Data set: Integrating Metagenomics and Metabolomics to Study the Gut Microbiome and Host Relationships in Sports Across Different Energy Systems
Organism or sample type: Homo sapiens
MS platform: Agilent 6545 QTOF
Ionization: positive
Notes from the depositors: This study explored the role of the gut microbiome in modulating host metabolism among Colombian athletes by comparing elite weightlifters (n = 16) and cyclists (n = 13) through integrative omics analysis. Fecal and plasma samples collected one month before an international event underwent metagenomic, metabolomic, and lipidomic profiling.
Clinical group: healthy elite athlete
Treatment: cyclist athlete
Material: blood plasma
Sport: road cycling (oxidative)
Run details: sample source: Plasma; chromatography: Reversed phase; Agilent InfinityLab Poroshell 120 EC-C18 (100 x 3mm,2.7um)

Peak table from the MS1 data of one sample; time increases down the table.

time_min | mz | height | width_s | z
15.06 | 435.347 | 2.0e3 | 9 | -
15.06 | 562.492 | 2.0e3 | 33 | -
15.06 | 304.321 | 1.4e3 | 14 | -
15.07 | 491.372 | 7.9e3 | 12 | 1
15.07 | 475.339 | 6.1e3 | 5 | -
15.07 | 71.086 | 5.8e3 | 6 | -
15.07 | 85.101 | 5.6e3 | 4 | -
15.07 | 81.070 | 5.6e3 | 6 | -
15.07 | 137.133 | 5.2e3 | 5 | -
15.07 | 493.388 | 4.8e3 | 9 | -
15.07 | 601.481 | 3.8e3 | 24 | -
15.07 | 116.972 | 3.6e3 | 40 | -
15.07 | 426.207 | 2.8e3 | 4 | -
15.07 | 589.445 | 2.7e3 | 33 | -
15.07 | 553.484 | 2.4e3 | 30 | -
15.07 | 539.372 | 2.3e3 | 21 | -
15.07 | 338.376 | 2.3e3 | 32 | -
15.07 | 461.323 | 2.3e3 | 9 | -
15.07 | 339.272 | 2.0e3 | 4 | -
15.07 | 828.609 | 1.8e3 | 19 | -
15.09 | 123.117 | 8.4e3 | 5 | -
15.09 | 477.356 | 7.1e3 | 5 | -
15.09 | 97.101 | 6.7e3 | 6 | -
15.09 | 221.227 | 6.2e3 | 5 | -
15.09 | 519.405 | 6.0e3 | 13 | -
15.09 | 599.466 | 5.8e3 | 10 | 1
15.09 | 515.372 | 5.7e3 | 8 | -
15.09 | 517.389 | 5.2e3 | 16 | -
15.09 | 541.388 | 5.0e3 | 8 | 1
15.09 | 487.340 | 5.0e3 | 7 | 1
15.09 | 690.534 | 5.0e3 | 5 | -
15.09 | 578.418 | 4.0e3 | 7 | 1
15.09 | 69.070 | 3.9e3 | 9 | -
15.09 | 485.387 | 2.9e3 | 7 | -
15.09 | 477.394 | 2.7e3 | 17 | -
15.09 | 67.054 | 2.6e3 | 5 | -
15.09 | 633.470 | 2.4e3 | 23 | -
15.09 | 437.363 | 2.4e3 | 4 | -
15.09 | 503.335 | 2.0e3 | 5 | -
15.09 | 551.467 | 1.8e3 | 11 | -
15.09 | 401.342 | 1.5e3 | 6 | -
15.10 | 406.330 | 5.7e3 | 10 | 1
15.10 | 533.383 | 5.6e3 | 7 | -
15.10 | 552.483 | 3.9e3 | 14 | -
15.10 | 628.501 | 2.9e3 | 16 | -
15.10 | 363.311 | 2.4e3 | 17 | -
15.10 | 297.243 | 2.3e3 | 7 | -
15.10 | 337.310 | 2.2e3 | 7 | -
15.10 | 716.520 | 2.1e3 | 10 | -
15.10 | 594.480 | 1.8e3 | 12 | -
15.10 | 576.469 | 1.6e3 | 10 | -
15.10 | 502.398 | 1.6e3 | 10 | -
15.10 | 127.148 | 1.5e3 | 8 | -
15.12 | 754.575 | 7.1e3 | 29 | -
15.12 | 415.321 | 5.5e3 | 4 | -
15.12 | 597.511 | 4.6e3 | 19 | -
15.12 | 245.227 | 3.9e3 | 6 | -
15.12 | 490.360 | 3.6e3 | 11 | -
15.12 | 431.353 | 3.3e3 | 9 | -
15.12 | 107.086 | 3.2e3 | 51 | -
15.12 | 543.401 | 3.2e3 | 10 | -
15.12 | 635.486 | 3.1e3 | 28 | -
15.12 | 704.523 | 2.9e3 | 29 | 1
15.12 | 776.521 | 2.3e3 | 36 | -
15.12 | 277.217 | 2.3e3 | 19 | -
15.12 | 149.059 | 2.0e3 | 15 | -
15.12 | 533.457 | 1.9e3 | 13 | -
15.12 | 147.117 | 1.9e3 | 10 | -
15.12 | 485.353 | 1.7e3 | 15 | -
15.14 | 824.555 | 8.9e3 | 36 | 1
15.14 | 463.340 | 7.4e3 | 11 | 1
15.14 | 846.538 | 6.8e3 | 46 | 1
15.14 | 449.363 | 6.5e3 | 8 | 1
15.14 | 814.573 | 6.3e3 | 5 | 1
15.14 | 559.397 | 5.1e3 | 17 | -
15.14 | 579.499 | 4.9e3 | 31 | 1
15.14 | 802.536 | 4.5e3 | 7 | 1
15.14 | 836.670 | 4.2e3 | 10 | -
15.14 | 121.101 | 3.9e3 | 30 | -
15.14 | 789.561 | 3.4e3 | 8 | -
15.14 | 823.535 | 3.4e3 | 12 | -
15.14 | 770.513 | 3.1e3 | 39 | -
15.14 | 317.270 | 3.0e3 | 6 | -
15.14 | 779.604 | 2.9e3 | 32 | -
15.14 | 617.475 | 2.6e3 | 39 | -
15.14 | 794.515 | 2.6e3 | 10 | -
15.14 | 852.553 | 2.4e3 | 12 | -
15.14 | 800.544 | 2.4e3 | 52 | -
15.14 | 563.427 | 2.2e3 | 8 | -
15.14 | 520.408 | 2.1e3 | 33 | -
15.14 | 740.560 | 2.0e3 | 67 | -
15.14 | 420.320 | 2.0e3 | 19 | -
15.14 | 150.027 | 1.9e3 | 22 | -
15.14 | 844.617 | 1.8e3 | 10 | -
15.14 | 541.452 | 1.6e3 | 7 | -
15.14 | 857.718 | 1.4e3 | 5 | -
15.15 | 537.414 | 7.9e3 | 5 | 1
15.15 | 337.201 | 5.4e3 | 5 | -
15.15 | 798.632 | 5.2e3 | 27 | -
15.15 | 798.599 | 5.1e3 | 27 | -
15.15 | 706.539 | 5.0e3 | 82 | 1
15.15 | 835.663 | 4.9e3 | 43 | -
15.15 | 822.598 | 4.0e3 | 13 | -
15.15 | 584.474 | 3.9e3 | 13 | -
15.15 | 147.081 | 3.8e3 | 8 | -
15.15 | 821.589 | 3.3e3 | 22 | -
15.15 | 775.570 | 3.3e3 | 29 | 1
15.15 | 779.595 | 2.7e3 | 8 | -
15.15 | 933.510 | 2.2e3 | 33 | -
15.15 | 872.552 | 1.8e3 | 20 | -
15.15 | 856.634 | 1.6e3 | 7 | -
15.17 | 774.588 | 5.9e3 | 17 | -
15.17 | 347.280 | 4.5e3 | 4 | -
15.17 | 755.576 | 3.7e3 | 42 | -
15.17 | 433.368 | 3.0e3 | 5 | -
15.17 | 458.349 | 1.8e3 | 52 | -
15.17 | 731.540 | 1.6e3 | 17 | -
15.19 | 508.458 | 3.1e3 | 14 | -
15.19 | 195.122 | 2.3e3 | 29 | -
15.19 | 748.603 | 1.9e3 | 6 | -
15.20 | 354.337 | 5.6e3 | 5 | -
15.20 | 716.558 | 4.8e3 | 18 | -
15.20 | 319.299 | 3.3e3 | 10 | -
15.20 | 405.373 | 2.7e3 | 25 | -
15.20 | 719.577 | 2.6e3 | 47 | -
15.20 | 598.513 | 1.8e3 | 17 | -
15.22 | 909.511 | 2.6e3 | 114 | -
15.22 | 774.654 | 2.5e3 | 20 | -
15.22 | 77.039 | 2.0e3 | 4 | -
15.22 | 283.263 | 1.6e3 | 6 | -
15.24 | 447.404 | 2.5e3 | 9 | -
15.24 | 129.018 | 2.3e3 | 34 | -
15.24 | 700.525 | 1.8e3 | 22 | -
15.24 | 948.485 | 1.7e3 | 6 | -
15.24 | 889.527 | 1.6e3 | 6 | -
15.24 | 802.673 | 1.6e3 | 27 | -
15.25 | 774.625 | 3.3e3 | 15 | -
15.25 | 849.651 | 2.3e3 | 25 | -
15.25 | 494.362 | 2.0e3 | 4 | -
15.25 | 445.121 | 1.9e3 | 6 | -
15.25 | 721.594 | 1.9e3 | 15 | -
15.25 | 656.494 | 1.6e3 | 14 | -
15.27 | 735.573 | 6.2e3 | 115 | -
15.27 | 774.565 | 5.0e3 | 21 | -
15.27 | 672.528 | 3.6e3 | 7 | -
15.27 | 615.459 | 3.1e3 | 20 | 1
15.27 | 886.511 | 2.1e3 | 20 | -
15.27 | 920.458 | 1.9e3 | 19 | -
15.27 | 119.086 | 1.8e3 | 14 | -
15.27 | 746.668 | 1.8e3 | 11 | -
15.29 | 561.413 | 5.7e3 | 33 | -
15.29 | 539.430 | 3.4e3 | 16 | -
15.29 | 452.394 | 2.7e3 | 12 | -
15.29 | 403.378 | 2.7e3 | 10 | -
15.29 | 224.128 | 2.4e3 | 29 | -
15.29 | 728.560 | 2.3e3 | 51 | -
15.29 | 801.619 | 1.9e3 | 10 | -
15.30 | 299.259 | 5.0e3 | 5 | -
15.30 | 263.237 | 4.9e3 | 7 | -
15.30 | 551.372 | 3.8e3 | 4 | -
15.30 | 253.253 | 2.6e3 | 4 | -
15.30 | 464.432 | 2.3e3 | 15 | -
15.30 | 477.393 | 1.8e3 | 5 | -
15.32 | 477.356 | 5.8e3 | 6 | 1
15.32 | 600.483 | 3.8e3 | 8 | -
15.32 | 419.351 | 3.2e3 | 7 | -
15.32 | 932.506 | 2.9e3 | 89 | -
15.32 | 628.535 | 2.0e3 | 11 | -
15.32 | 801.679 | 1.9e3 | 53 | -
15.32 | 754.653 | 1.6e3 | 8 | -
15.32 | 733.661 | 1.4e3 | 6 | -
15.32 | 304.333 | 1.3e3 | 11 | -
15.34 | 455.375 | 5.4e3 | 5 | -
15.34 | 628.501 | 4.5e3 | 7 | -
15.34 | 395.353 | 3.0e3 | 4 | -
15.34 | 719.583 | 2.7e3 | 5 | -
15.34 | 764.601 | 2.5e3 | 7 | -
15.34 | 377.342 | 2.3e3 | 9 | -
15.35 | 733.611 | 5.9e3 | 72 | -
15.35 | 133.086 | 3.8e3 | 26 | -
15.35 | 522.424 | 2.3e3 | 10 | -
15.35 | 431.353 | 2.0e3 | 9 | -
15.35 | 407.336 | 1.8e3 | 12 | -
15.35 | 946.466 | 1.4e3 | 24 | -
15.37 | 584.473 | 6.1e3 | 8 | 1
15.37 | 265.253 | 3.5e3 | 5 | -
15.37 | 910.509 | 2.2e3 | 40 | -
15.37 | 503.375 | 2.1e3 | 9 | -
15.37 | 764.592 | 2.1e3 | 6 | -
15.37 | 855.582 | 1.6e3 | 21 | -
15.39 | 381.206 | 3.8e3 | 4 | -
15.39 | 755.584 | 2.9e3 | 29 | -
15.39 | 417.374 | 2.9e3 | 4 | -
15.39 | 399.251 | 2.4e3 | 35 | -
15.39 | 767.628 | 1.9e3 | 10 | -
15.39 | 496.342 | 1.7e3 | 14 | -
15.40 | 264.269 | 2.7e3 | 34 | -
15.40 | 741.563 | 2.1e3 | 8 | -
15.42 | 706.586 | 6.4e3 | 56 | -
15.42 | 540.448 | 6.3e3 | 6 | -
